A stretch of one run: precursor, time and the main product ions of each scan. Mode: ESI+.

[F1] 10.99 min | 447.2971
66.0606:385|107.9667:661|158.9643:577|178.9888:446|188.9859:362|189.0926:308|203.1016:315|221.1174:338|259.0261:354|261.0692:308|313.0128:385|330.2456:354|333.1499:308|336.2055:331|343.1941:400|345.1972:385|351.1819:338|359.3029:354|361.2034:354|374.3025:369|417.2944:338|430.1542:439|444.4533:354|445.2213:423|445.2527:669|445.2635:700|445.3202:1000|445.3587:577

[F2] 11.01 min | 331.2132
133.0751:512|189.1853:805|194.0072:878|197.8704:830|200.1622:659|212.0069:708|233.1095:952|257.1417:781|264.8025:756|273.1899:1000|276.0765:561|329.1224:659

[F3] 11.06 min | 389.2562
123.0813:432|150.0687:401|178.9808:288|184.8863:379|194.0850:311|215.0871:401|249.1132:288|251.1243:333|252.1225:371|261.1077:326|261.1393:295|273.1804:280|277.1847:417|296.3513:349|299.1751:280|307.1411:394|313.1852:318|315.1588:311|329.1841:257|330.2528:311|331.2219:333|341.2041:273|344.2410:288|347.2691:394|367.7608:363|373.2491:318|387.2137:409|387.2490:1000

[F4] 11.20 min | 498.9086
90.9786:90|123.0482:92|158.9641:1000|193.1222:90|201.0495:129|226.9523:719|227.9204:98|229.0174:84|237.1098:92|251.1006:94|267.1181:84|313.0973:90|329.1877:82|333.2625:112|347.1691:78|351.1856:102|363.0023:80|401.2650:80|415.3695:80|429.2598:92|429.3793:78|467.8036:84|493.5833:82|495.0731:90|496.3283:100|496.8355:185|497.3143:80|497.3629:84

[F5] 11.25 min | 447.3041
106.9485:558|130.1622:505|134.9975:463|158.9749:495|161.0510:463|188.9793:821|192.1426:516|221.1542:526|223.0922:505|223.1249:558|226.9570:484|237.1221:453|289.1423:495|313.1572:474|343.2163:474|347.2989:547|357.1955:589|359.1895:463|364.2005:547|367.2006:600|385.3310:453|391.2473:484|399.2094:779|429.2558:474|431.9253:505|444.3352:547|445.2530:736|445.3161:1000

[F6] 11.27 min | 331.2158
103.9571:615|129.9876:692|153.0871:1000|191.1515:673|199.1453:692|201.1481:808|207.8671:731|212.0882:615|240.2770:519|273.1629:615|275.1261:769|276.1527:635|299.1510:481|329.1768:712|329.2021:846

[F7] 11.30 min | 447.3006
123.1146:485|128.9538:485|158.9667:1000|167.0589:418|169.0514:398|176.0642:476|202.0548:524|241.0393:456|243.0656:437|248.1667:418|250.0875:408|261.0182:427|263.1653:398|333.2049:408|352.8126:418|359.3299:553|361.1791:437|363.2264:427|387.3011:388|389.2955:553|405.7550:447|427.2483:388|429.2316:466|444.3199:418|445.2421:864|445.3301:1000|445.3437:660|445.3584:670

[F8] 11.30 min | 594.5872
122.0974:447|139.0733:386|151.1647:421|158.9561:412|177.1635:395|180.1013:395|199.0587:509|215.1283:430|226.9558:474|245.1968:404|283.2664:991|285.2610:438|326.0678:412|338.3396:1000|339.3501:474|343.2278:421|371.1744:447|459.4514:456|465.2469:386|524.3626:438|525.4559:395|557.8177:386|591.3867:719|591.4560:404|591.5119:667|591.5760:421|592.3606:702|594.5788:842

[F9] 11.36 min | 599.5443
140.1823:99|203.7626:134|213.0916:108|226.9517:249|235.1211:96|247.1966:99|277.1387:101|284.2591:124|286.9829:92|305.1654:106|325.0668:96|352.8958:113|362.9297:178|365.1882:94|389.2837:103|427.1003:96|458.7227:120|465.2360:94|515.4040:127|532.3425:117|560.5036:218|595.5880:96|596.3160:96|596.5063:120|597.3070:129|597.5250:115|597.5733:127|599.5356:1000

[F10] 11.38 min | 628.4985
158.9630:99|162.9442:126|209.0761:102|226.9529:170|228.9394:99|236.9846:106|243.9343:102|266.1119:99|309.1359:115|363.9391:115|429.8867:126|430.2744:121|431.8679:106|475.3432:99|485.1736:104|499.2057:115|501.4873:113|517.2926:102|542.5111:99|559.5288:117|560.4979:1000|560.5970:152|561.5072:585|561.5668:128|562.4974:181|571.4175:113|606.0569:99|626.4322:110

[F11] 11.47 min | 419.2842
115.0738:424|123.0395:788|134.1764:455|135.0392:414|139.0685:424|154.9903:414|177.0867:384|194.0853:384|207.0968:374|207.1409:616|212.1985:394|221.1189:404|256.2567:424|259.1294:394|265.1818:404|301.1805:455|305.2140:394|307.1519:485|331.3024:384|347.1695:414|359.1564:384|359.2280:525|359.2544:495|361.1952:505|365.1729:505|417.1568:424|417.2511:657|417.2925:1000

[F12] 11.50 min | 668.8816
158.9672:277|166.0397:268|186.0641:188|226.9548:413|226.9874:188|233.1186:207|240.1257:193|263.1387:188|266.1826:230|269.1364:193|327.8970:211|335.1850:197|362.9218:221|377.8611:188|399.2008:202|430.9116:1000|465.2390:207|492.3023:188|506.3691:197|511.5862:207|543.5059:193|581.8511:197|630.6079:225|638.3962:211|662.4524:193|665.4351:263|666.4095:221|666.5221:362

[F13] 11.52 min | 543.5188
147.0079:75|158.9633:115|164.1211:80|193.0778:93|195.0638:67|208.1480:70|261.0463:77|270.9763:73|279.2639:70|317.3260:80|340.1651:74|404.9612:64|427.3334:73|429.2592:65|431.2719:67|448.4650:73|472.4246:71|473.2677:64|484.3700:74|487.4130:62|491.0414:68|504.0675:64|540.3259:75|540.5359:81|541.3721:77|541.4899:401|541.8234:65|543.5108:1000

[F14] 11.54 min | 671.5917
137.0566:274|146.9958:268|158.9652:738|166.1294:322|184.0853:381|193.0831:268|207.1394:333|216.9261:310|226.9518:661|270.9760:262|279.1343:327|283.2668:375|308.2150:339|318.2512:274|362.9189:1000|374.3443:280|375.3260:268|403.2025:303|417.2906:274|421.2063:280|430.9111:333|431.3545:262|466.1659:274|468.8744:268|613.6861:280|668.5485:327|669.5775:494|669.6520:881

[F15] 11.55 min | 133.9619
106.0644:173|109.0502:286|120.0857:357|121.0882:1000

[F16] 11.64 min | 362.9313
90.9748:123|123.0350:141|158.9649:1000|159.9641:135|174.0881:104|177.0838:110|206.2392:150|220.2413:144|223.0951:150|226.9518:485|227.9471:153|243.0900:110|263.1939:107|283.1688:144|291.1543:110|295.1101:107|297.1528:117|298.0858:110|303.1260:160|303.1502:156|303.1952:147|321.1526:117|347.2246:107|360.8650:224|361.1483:212|361.1937:414|361.2250:386|361.2725:239

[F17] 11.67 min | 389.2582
155.0639:477|167.0353:477|177.0915:815|178.9885:600|183.0145:846|188.9870:631|205.1239:600|217.1330:692|264.1266:723|267.0105:446|277.1553:615|279.1508:492|287.1540:523|309.3015:539|315.1796:662|323.0328:492|329.1440:615|329.1981:815|331.2231:615|342.2402:677|343.1568:508|345.1672:815|352.7593:539|355.1834:462|371.2346:462|387.2008:1000|387.2447:554|387.2883:492

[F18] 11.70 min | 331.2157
107.0511:459|107.0944:1000|148.1166:722|181.0802:557|187.8830:541|199.0637:410|227.0893:689|269.1201:590|291.1607:705|329.2017:410

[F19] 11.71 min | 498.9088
51.9724:71|90.9792:75|122.0268:68|123.0459:90|158.9640:1000|159.9650:144|172.1102:100|225.0743:78|226.9512:458|227.9542:78|243.0463:71|247.1991:70|273.1637:70|283.9453:75|365.1569:90|422.0638:71|429.3334:87|430.3558:95|433.3211:88|434.2585:71|441.3228:71|443.3134:75|443.3706:71|496.3253:70|496.3652:73|496.8162:97|497.3547:95|497.3979:78

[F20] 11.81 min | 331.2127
118.0668:698|123.0399:547|125.9730:113|145.1582:585|161.0743:830|170.1861:283|175.0582:811|195.0899:717|245.1009:585|257.1462:811|263.1240:623|268.2936:1000|273.1716:566|275.1701:604|302.3488:755|303.1237:566|318.9698:792|329.1854:792

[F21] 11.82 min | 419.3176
132.0821:308|151.0820:385|152.0415:287|158.9665:364|160.9681:343|191.0699:364|193.0853:315|193.1285:364|207.1291:308|221.0604:266|221.1527:378|223.0960:287|249.1864:350|261.1396:301|263.1658:336|271.0920:371|307.1981:308|321.2609:343|339.7343:329|349.1923:266|351.1758:301|365.2766:392|377.1600:301|381.9014:350|405.2395:280|417.2942:566|417.3651:1000|419.3232:336

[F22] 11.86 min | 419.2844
124.0850:414|132.9859:405|146.9962:450|147.9088:423|179.1060:459|180.1133:486|193.0865:360|197.1219:369|228.9664:342|273.3384:396|294.7962:369|303.2474:414|304.1588:342|305.2174:441|315.1874:333|316.3110:369|331.2005:333|337.1215:342|361.1739:441|361.2244:351|361.2751:540|363.1276:396|363.1868:450|401.2972:459|417.1485:351|417.2813:1000|417.3419:405|417.3714:450

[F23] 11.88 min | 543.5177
130.1625:429|135.0038:1000|158.9587:551|181.0862:572|193.1337:439|226.9490:786|243.9376:439|261.1564:490|266.3011:480|270.9691:470|275.1960:439|353.8145:490|363.2000:633|368.7231:520|399.7179:612|403.1839:480|403.2797:419|407.1904:419|411.1884:500|430.3654:480|436.1306:419|457.4353:480|484.3685:490|487.3751:419|515.2960:439|522.5568:449|528.4048:520|541.4903:500

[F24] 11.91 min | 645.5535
153.0504:345|181.1154:352|194.1212:367|204.0721:338|226.9472:748|226.9849:352|236.1374:331|270.9814:381|305.1410:424|317.2736:352|339.1728:403|377.1974:338|424.7610:345|433.3671:417|441.1316:367|445.1414:417|467.0259:374|475.3691:374|493.3319:381|533.4494:338|543.4979:374|586.5190:439|642.5966:1000|642.9273:345|643.5147:792|643.5278:950|643.6130:511|643.7180:360

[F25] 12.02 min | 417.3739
64.9968:620|122.0932:899|142.0509:979|177.1240:1000|193.0813:760|213.0252:880|216.9377:620|221.1459:700|236.1776:860|255.1379:899|259.0978:840|265.1104:740|277.1425:740|279.1188:660|279.9799:940|291.2671:840|315.1810:979|329.1418:700|331.2772:820|361.2325:640|361.2686:740|362.1779:800|362.2498:760|371.2209:720|371.3090:640|401.2383:800|401.3219:920|415.2366:660

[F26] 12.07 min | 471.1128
108.0514:186|116.0536:271|123.0989:206|128.1443:226|130.1577:317|132.9904:176|134.0197:211|135.0135:292|172.1166:1000|173.0847:226|173.1130:241|173.1371:251|175.0233:206|195.1002:251|198.9938:171|216.1207:181|226.9458:286|237.0363:226|261.0948:186|270.0247:181|295.1340:171|317.1954:261|374.2102:196|387.3212:201|397.1888:271|399.2756:226|442.3473:181|471.1078:181

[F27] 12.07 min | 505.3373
111.0022:286|156.9815:243|237.1037:227|249.1446:270|250.1846:227|260.1319:243|265.1880:254|279.1280:292|307.1899:232|311.1441:227|319.1852:227|321.2453:265|369.1578:238|371.1764:481|389.2949:227|391.3376:249|415.3976:270|435.2582:422|446.2619:249|453.9987:260|485.3900:292|502.3904:243|502.4286:357|503.2990:373|503.3680:432|503.4059:427|503.4354:422|505.3380:1000

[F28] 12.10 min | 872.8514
135.0021:393|226.9527:896|270.9765:771|277.1881:319|294.9463:600|325.1669:370|350.2920:333|362.9220:422|365.1917:296|367.2045:289|420.8929:355|430.9140:1000|487.4314:333|498.9080:304|501.4112:355|566.8854:341|600.5522:326|601.1810:437|634.8926:296|706.8167:304|746.8790:326|785.6194:296|808.5873:304|838.8443:311|855.8812:326|868.5040:311|869.6807:311|869.7433:393

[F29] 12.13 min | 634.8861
85.0914:43|97.0178:49|123.0440:38|158.9651:179|159.9731:46|179.1754:40|180.1135:37|221.1190:38|226.9512:1000|227.9526:40|228.9591:42|230.9899:41|277.1819:39|286.9460:37|294.9416:68|309.1522:40|321.1604:46|362.9283:118|362.9651:40|430.9155:84|433.1376:40|498.9039:39|563.3732:47|569.2928:38|577.3293:39|632.4656:53|632.5068:46|633.3099:37

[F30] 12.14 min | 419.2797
108.0557:467|134.9954:325|149.0137:367|163.0839:375|172.8811:325|214.9768:442|217.0839:308|265.1367:308|277.1637:350|278.1693:350|286.2459:317|303.1266:317|319.1538:325|328.7556:417|347.2513:317|349.1844:350|358.3281:325|359.1852:375|359.2341:667|359.2668:317|361.2170:317|361.2633:725|363.1924:383|371.2469:350|399.1932:317|417.2259:625|417.3676:1000|419.2746:617

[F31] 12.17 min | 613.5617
88.9494:388|103.0369:427|129.1006:515|135.0012:845|135.0531:427|144.0865:544|158.9647:418|194.0881:524|221.1160:563|226.9513:1000|252.1134:408|265.1171:709|270.9786:476|318.9476:437|345.0979:437|351.2494:495|366.9039:379|389.2366:418|422.1874:379|436.1719:437|443.3494:388|481.2399:427|516.3524:418|527.4404:437|535.3840:524|562.9813:408|569.4302:427|611.5387:515

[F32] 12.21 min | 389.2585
104.1074:163|132.9677:197|149.0266:184|176.1038:305|184.9677:167|188.9876:155|193.0811:201|203.1076:159|204.0949:142|208.2002:188|231.8429:180|247.1373:172|250.1189:180|268.0943:247|296.8346:155|299.1481:188|299.1996:226|324.1748:167|333.2448:222|333.2857:142|336.9648:172|342.1861:209|359.1866:151|364.7666:184|374.2108:138|387.2368:335|387.2637:326|389.2554:1000

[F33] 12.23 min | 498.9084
90.9728:83|107.8511:70|123.0438:86|128.9853:78|158.9645:1000|160.9715:132|162.9349:75|174.9024:100|211.0327:76|226.9503:696|250.1124:67|255.1182:70|259.0908:68|279.1215:80|292.1255:65|297.0604:86|297.0913:91|371.1702:81|376.9077:65|399.2681:72|409.2396:67|419.9674:81|433.2487:75|478.7912:86|496.3413:84|496.8224:72|497.3149:72|497.3622:123

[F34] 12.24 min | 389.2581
97.0275:324|121.9742:360|123.0769:324|131.1601:369|139.0333:315|147.0467:351|155.0914:414|161.0611:342|178.9436:315|178.9845:828|195.0919:378|226.2874:504|235.8074:459|251.1291:378|277.1285:342|287.1613:333|288.8147:504|306.7163:342|322.2834:333|329.1864:360|331.1823:315|332.2687:378|338.8211:414|344.2227:351|345.2010:351|373.3108:522|387.2263:1000|387.2599:612

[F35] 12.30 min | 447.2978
107.9684:160|109.1062:167|158.9862:163|173.0249:160|177.1080:205|178.0990:182|180.9895:194|188.9811:175|203.1246:160|235.1060:202|249.1419:167|260.0297:209|260.1003:167|261.1757:171|289.1835:163|304.1695:167|313.2104:175|329.2063:167|350.8049:182|377.2750:156|377.3484:179|399.2274:308|429.3347:190|445.2468:300|445.2864:202|445.3331:194|445.3617:396|447.2913:1000

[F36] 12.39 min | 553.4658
79.8749:351|123.0397:336|158.9612:560|164.0835:381|200.9513:336|216.9270:455|226.9552:664|297.0952:358|305.1518:358|311.3413:381|341.2013:381|350.0955:336|360.1410:410|395.1554:336|419.2147:336|434.3719:336|435.2758:358|493.2310:589|498.3535:410|519.2170:403|519.2894:358|550.2736:515|550.4042:373|550.7261:463|551.0201:358|551.3533:552|551.4446:366|553.4587:1000

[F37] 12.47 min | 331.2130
130.0493:196|130.0720:217|130.9807:348|193.0843:587|221.1165:717|222.0134:717|263.1337:565|273.1421:956|276.9045:391|277.0667:196|277.3116:196|277.7025:348|285.1979:848|311.7103:130|313.1443:826|329.2058:1000

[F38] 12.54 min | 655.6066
105.9822:345|135.0022:403|136.1111:302|188.8112:367|197.1387:417|226.1887:331|226.9521:1000|300.0702:324|310.1245:302|311.1794:367|362.9255:633|367.0027:324|383.1251:309|387.1404:302|399.3557:388|485.4257:396|485.7867:367|487.9321:317|499.2498:324|557.5684:309|565.3565:317|588.5378:690|589.5142:554|590.5540:410|614.4166:302|622.4518:345|652.2730:317|653.5828:503

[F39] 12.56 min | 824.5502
92.8795:430|123.1080:439|136.1066:355|161.1042:467|186.1297:411|221.1219:477|226.9479:860|430.9140:505|431.3352:374|464.8846:355|487.2165:421|496.4021:477|500.9311:421|514.8762:458|522.8203:355|566.8900:374|601.1797:364|624.8260:355|647.8175:542|688.8174:383|704.8049:383|753.2623:364|756.5463:1000|756.5989:589|757.5438:636|757.6673:393|758.5447:710|822.9828:364

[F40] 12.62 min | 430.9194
90.9739:124|95.0807:151|153.9940:145|158.9638:1000|159.9729:118|160.9704:145|220.1000:151|226.9457:337|236.0916:127|261.1498:104|263.1232:104|291.1953:130|311.3000:109|318.2839:112|321.2528:112|327.1817:130|335.1822:107|345.1681:151|345.2863:107|349.8161:139|363.1754:139|363.2030:109|375.2191:109|397.1932:115|415.1935:130|429.2684:104|429.3055:115|429.3536:136

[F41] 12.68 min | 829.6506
109.1019:561|111.0441:395|169.1343:377|225.1194:439|226.9469:693|270.9800:877|271.0240:456|294.9448:720|352.8961:561|354.8956:386|362.9219:1000|363.1767:386|391.2781:720|395.2456:412|419.2383:439|420.9460:421|430.9189:561|434.8976:474|437.1230:404|557.2396:386|575.4216:404|612.5794:386|689.4219:386|696.4934:439|742.7006:377|757.5407:377|808.8791:412|827.6440:377

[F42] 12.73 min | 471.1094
105.9108:467|116.0537:1000|135.0038:711|158.9664:978|172.1152:822|174.1097:556|189.0139:456|200.9459:745|202.9804:911|235.1307:400|254.0498:489|263.1141:489|266.9792:400|268.0297:489|270.0256:433|281.0591:489|297.1367:489|331.2158:411|373.2351:533|379.0659:456|385.1721:478|412.2622:800|413.1751:667|413.3530:489|416.3683:411|468.8336:556|469.3717:489|469.4538:522

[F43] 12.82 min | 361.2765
158.9657:1000|159.0312:284|159.9679:253|167.0717:222|188.9889:222|189.0955:191|191.0666:179|206.1566:204|219.1452:327|221.2342:309|225.1344:204|226.9470:327|228.0257:364|241.0238:198|247.1372:173|248.1416:247|259.1614:130|263.1652:259|301.1873:216|303.0814:315|303.1229:321|304.1554:136|305.1341:241|343.1835:241|359.1875:235

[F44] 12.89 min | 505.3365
119.0169:555|121.0626:666|150.0934:533|165.0857:489|179.0982:478|195.1783:522|207.1086:533|209.0791:567|237.1286:478|243.9406:522|278.1428:489|297.1020:578|301.2083:522|321.2103:544|329.2461:533|353.1676:489|362.2154:533|378.2180:633|391.2204:544|405.2186:555|405.3027:722|431.3477:533|489.3260:722|502.3790:489|502.4142:800|503.3051:1000|503.3514:611|503.4639:822

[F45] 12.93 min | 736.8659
109.0583:257|130.1577:302|164.7971:313|184.0713:950|185.1001:279|226.9500:447|230.1382:307|242.9338:224|247.1214:229|270.9929:246|339.1360:240|362.9255:464|363.9226:313|368.1806:235|381.3019:235|444.9651:251|468.2986:302|480.8994:296|498.8841:224|528.0064:335|535.6550:229|566.8918:480|624.8551:235|667.5686:374|670.4409:240|733.5436:352|734.5681:1000|734.6393:441

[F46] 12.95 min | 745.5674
124.9947:285|196.8652:331|223.1399:302|226.9536:1000|234.1494:273|238.1245:291|253.1499:314|270.9762:518|294.9315:442|362.9237:617|367.1932:273|373.2226:331|388.2406:273|406.9519:477|463.3979:407|472.2095:297|521.3007:297|561.7361:302|624.8155:297|643.5525:279|679.3826:279|686.5513:302|731.5130:291|742.5586:297|742.7249:337|743.5641:378|743.6403:570|743.6760:535

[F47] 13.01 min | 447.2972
103.9897:600|107.9627:654|150.1177:547|158.9725:694|177.0497:600|179.0635:654|189.0901:587|193.0783:547|208.0998:694|221.9980:547|222.1431:587|233.1648:840|261.1466:667|296.1875:614|305.1793:534|323.1731:654|331.1931:520|331.2658:734|333.3210:707|341.1863:640|348.3932:600|361.3416:534|376.2097:654|376.3331:627|379.2123:547|381.2517:520|387.1981:560|445.2845:1000

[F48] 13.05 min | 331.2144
191.1105:846|197.1163:1000|212.0160:635|240.1355:692|262.1403:711|269.2674:558|300.0667:769|303.1470:692|329.1808:731|329.2096:750

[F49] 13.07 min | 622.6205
111.0860:217|123.0372:196|158.9669:353|179.1059:196|216.9149:400|218.9920:170|226.9534:311|237.1069:183|251.1246:179|263.1230:277|307.1552:192|308.3796:196|337.1506:174|338.3356:340|338.3931:166|339.3451:196|347.2211:166|362.9261:166|364.1626:179|380.0953:238|419.1976:174|421.0643:204|441.1689:174|449.2536:174|486.3346:179|498.5390:217|502.3466:170|622.6150:1000

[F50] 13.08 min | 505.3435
123.0372:552|135.0183:469|156.1829:479|165.0933:458|193.0830:500|193.0983:584|226.9544:438|229.9693:438|235.1361:479|245.0720:448|271.2090:531|298.9311:448|318.1808:594|336.2202:563|349.1950:458|363.2525:479|371.1578:792|379.2313:479|399.2244:479|399.2999:469|457.2713:823|485.4540:479|503.2364:500|503.2771:792|503.3217:698|503.3506:448|503.3609:916|503.3957:1000

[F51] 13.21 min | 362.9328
54.0646:188|90.9768:325|133.8701:196|154.0951:129|158.0972:100|158.9626:1000|159.9728:158|204.0407:167|226.9485:396|227.9474:142|228.9508:229|229.1378:162|233.8603:58|268.2958:167|343.8207:42|353.1633:150|361.2202:217

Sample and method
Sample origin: Homo sapiens
MS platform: maXis
Preparation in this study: UPLC separation with high-resolution qTOF MS on a Bruker maXis.
Study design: Sputum samples from cystic fibrosis patients were analysed by UPLC-MS on a maXis instrument. Each sample comes from a different patient and no treatment comparison is defined.
Clinical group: cystic fibrosis
Material: sputum
Method: UPLC, Bruker maXis
Study: UPLC May 2014 CF Sputum
